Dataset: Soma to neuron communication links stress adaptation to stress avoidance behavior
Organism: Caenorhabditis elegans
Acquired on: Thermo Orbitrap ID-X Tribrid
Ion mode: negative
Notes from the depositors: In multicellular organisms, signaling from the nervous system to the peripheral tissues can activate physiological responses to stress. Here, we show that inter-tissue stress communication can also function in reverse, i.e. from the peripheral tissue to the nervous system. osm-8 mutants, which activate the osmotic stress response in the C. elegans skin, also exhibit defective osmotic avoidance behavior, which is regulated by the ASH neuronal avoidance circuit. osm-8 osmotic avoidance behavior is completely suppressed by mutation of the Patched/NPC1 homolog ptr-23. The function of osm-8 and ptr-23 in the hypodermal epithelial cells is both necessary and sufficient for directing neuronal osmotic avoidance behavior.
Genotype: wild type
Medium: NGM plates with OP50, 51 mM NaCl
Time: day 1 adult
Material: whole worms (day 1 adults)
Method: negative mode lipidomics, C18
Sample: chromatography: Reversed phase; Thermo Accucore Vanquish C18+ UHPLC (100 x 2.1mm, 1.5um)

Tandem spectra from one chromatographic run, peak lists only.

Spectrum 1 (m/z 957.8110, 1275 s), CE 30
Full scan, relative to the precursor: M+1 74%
MZ = [119.9614, 126.9332, 141.2715, 177.3018, 379.8018];
int = [0.95, 0.99, 0.92, 0.98, 1.00];

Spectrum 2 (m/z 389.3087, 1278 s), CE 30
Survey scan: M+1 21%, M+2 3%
MZ = [59.0139];
int = [1.00];

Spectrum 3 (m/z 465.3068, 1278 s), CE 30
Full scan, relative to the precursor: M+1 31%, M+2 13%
MZ = [57.0508, 59.0137, 88.8999, 109.9581, 215.0945, 405.2878, 405.9996, 445.8314];
int = [0.14, 1.00, 0.15, 0.17, 0.15, 0.52, 0.18, 0.16];

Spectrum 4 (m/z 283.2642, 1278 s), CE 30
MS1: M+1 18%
MZ = [283.1980, 283.2643, 283.3462];
int = [0.01, 1.00, 0.01];

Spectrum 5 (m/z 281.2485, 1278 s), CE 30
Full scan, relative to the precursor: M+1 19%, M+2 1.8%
MZ = [58.0015, 100.1314, 281.2487];
int = [0.01, 0.01, 1.00];

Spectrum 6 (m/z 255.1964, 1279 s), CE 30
MZ = [254.1393, 255.2004, 255.2327];
int = [0.01, 0.04, 1.00];

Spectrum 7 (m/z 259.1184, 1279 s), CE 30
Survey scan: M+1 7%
MZ = [59.0140, 79.0665, 82.9532, 87.0087, 108.9399, 121.0296, 259.1212];
int = [0.54, 0.33, 0.38, 0.64, 0.45, 1.00, 0.66];

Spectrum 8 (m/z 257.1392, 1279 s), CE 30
MZ = [147.1539, 169.7888, 257.1417];
int = [0.58, 0.59, 1.00];

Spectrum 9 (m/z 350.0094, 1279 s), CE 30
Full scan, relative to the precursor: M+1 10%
MZ = [59.0139, 84.3473, 101.5757, 104.2818, 121.0295, 155.3544, 308.7693];
int = [0.23, 0.12, 0.13, 0.13, 1.00, 0.14, 0.15];

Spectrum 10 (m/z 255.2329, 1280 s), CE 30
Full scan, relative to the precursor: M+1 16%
MZ = [60.9117, 255.2328];
int = [0.01, 1.00];

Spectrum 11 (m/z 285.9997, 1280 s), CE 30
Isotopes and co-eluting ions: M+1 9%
MZ = [51.9324, 59.0138, 225.9797, 278.8330];
int = [0.07, 1.00, 0.20, 0.07];

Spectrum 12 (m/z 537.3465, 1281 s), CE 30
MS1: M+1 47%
MZ = [59.0138, 156.9248, 183.2302, 414.0645, 477.3283];
int = [1.00, 0.55, 0.53, 0.55, 0.60];

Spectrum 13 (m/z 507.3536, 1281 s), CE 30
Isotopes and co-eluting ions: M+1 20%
MZ = [54.3065, 59.0139, 79.6794, 92.8097, 112.6600];
int = [0.26, 1.00, 0.25, 0.31, 0.27];

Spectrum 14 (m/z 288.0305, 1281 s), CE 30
MZ = [59.0139, 185.9623, 203.9730, 227.9731, 228.9805];
int = [1.00, 0.02, 0.15, 0.17, 0.04];

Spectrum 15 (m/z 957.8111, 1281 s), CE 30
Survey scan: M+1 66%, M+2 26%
MZ = [113.4770, 125.2464, 218.0856, 226.7766, 594.4786];
int = [1.00, 0.70, 0.73, 0.75, 0.90];

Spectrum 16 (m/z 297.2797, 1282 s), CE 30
MZ = [89.1681, 297.2790];
int = [0.17, 1.00];

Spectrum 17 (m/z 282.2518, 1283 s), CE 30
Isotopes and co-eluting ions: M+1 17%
MZ = [59.0137, 61.9883, 201.0257, 201.0769, 237.9940, 239.1651, 282.2520];
int = [0.02, 0.01, 0.02, 0.01, 0.01, 0.01, 1.00];

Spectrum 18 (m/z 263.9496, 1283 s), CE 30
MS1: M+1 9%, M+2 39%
MZ = [50.3143, 53.9747, 63.6566, 72.6402, 96.4573, 101.7318, 161.8265, 187.7695, 231.6292, 259.9733];
int = [0.92, 0.89, 0.84, 0.95, 0.83, 0.93, 1.00, 0.94, 0.95, 0.94];

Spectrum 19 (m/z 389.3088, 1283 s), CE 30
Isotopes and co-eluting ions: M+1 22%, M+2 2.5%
MZ = [59.0139];
int = [1.00];

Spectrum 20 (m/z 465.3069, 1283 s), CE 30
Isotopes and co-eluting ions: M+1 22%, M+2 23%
MZ = [50.9078, 59.0139, 172.8659, 227.9869, 405.2904];
int = [0.12, 1.00, 0.12, 0.14, 0.32];

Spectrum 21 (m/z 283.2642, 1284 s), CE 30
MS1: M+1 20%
MZ = [283.1981, 283.2643, 283.3295, 283.3461];
int = [0.01, 1.00, 0.01, 0.01];

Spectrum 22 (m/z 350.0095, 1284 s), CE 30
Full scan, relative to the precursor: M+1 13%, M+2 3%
MZ = [59.0138, 121.0294, 289.9886];
int = [0.17, 1.00, 0.03];

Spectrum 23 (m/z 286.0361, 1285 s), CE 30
MZ = [59.0138, 105.9177, 201.9791, 225.9801];
int = [1.00, 0.07, 0.10, 0.14];

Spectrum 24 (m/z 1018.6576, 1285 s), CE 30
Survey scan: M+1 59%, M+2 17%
MZ = [116.4922, 118.3988, 121.6879, 799.8848, 801.1797];
int = [0.86, 0.93, 1.00, 0.80, 0.94];

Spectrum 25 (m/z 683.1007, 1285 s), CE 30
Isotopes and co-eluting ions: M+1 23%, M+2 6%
MZ = [297.8361, 304.0857, 591.4241];
int = [0.97, 1.00, 0.95];

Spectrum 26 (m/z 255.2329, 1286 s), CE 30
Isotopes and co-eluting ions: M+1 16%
MZ = [255.1615, 255.2012, 255.2328, 255.2869, 255.3033];
int = [0.01, 0.04, 1.00, 0.01, 0.01];

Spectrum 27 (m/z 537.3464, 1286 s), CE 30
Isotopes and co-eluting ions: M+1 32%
MZ = [59.0139, 93.5149, 120.3959, 272.5322, 284.3375];
int = [1.00, 0.53, 0.68, 0.57, 0.64];

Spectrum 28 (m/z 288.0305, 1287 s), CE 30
MZ = [59.0139, 185.9626, 203.9730, 227.9731, 228.9803];
int = [1.00, 0.02, 0.15, 0.16, 0.05];

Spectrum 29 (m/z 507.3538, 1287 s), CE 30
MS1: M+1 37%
MZ = [59.0139, 109.9559, 114.1060, 262.0877];
int = [1.00, 0.34, 0.35, 0.36];

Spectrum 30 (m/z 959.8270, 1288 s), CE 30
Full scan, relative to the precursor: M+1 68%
MZ = [113.0649, 444.1164];
int = [1.00, 0.90];
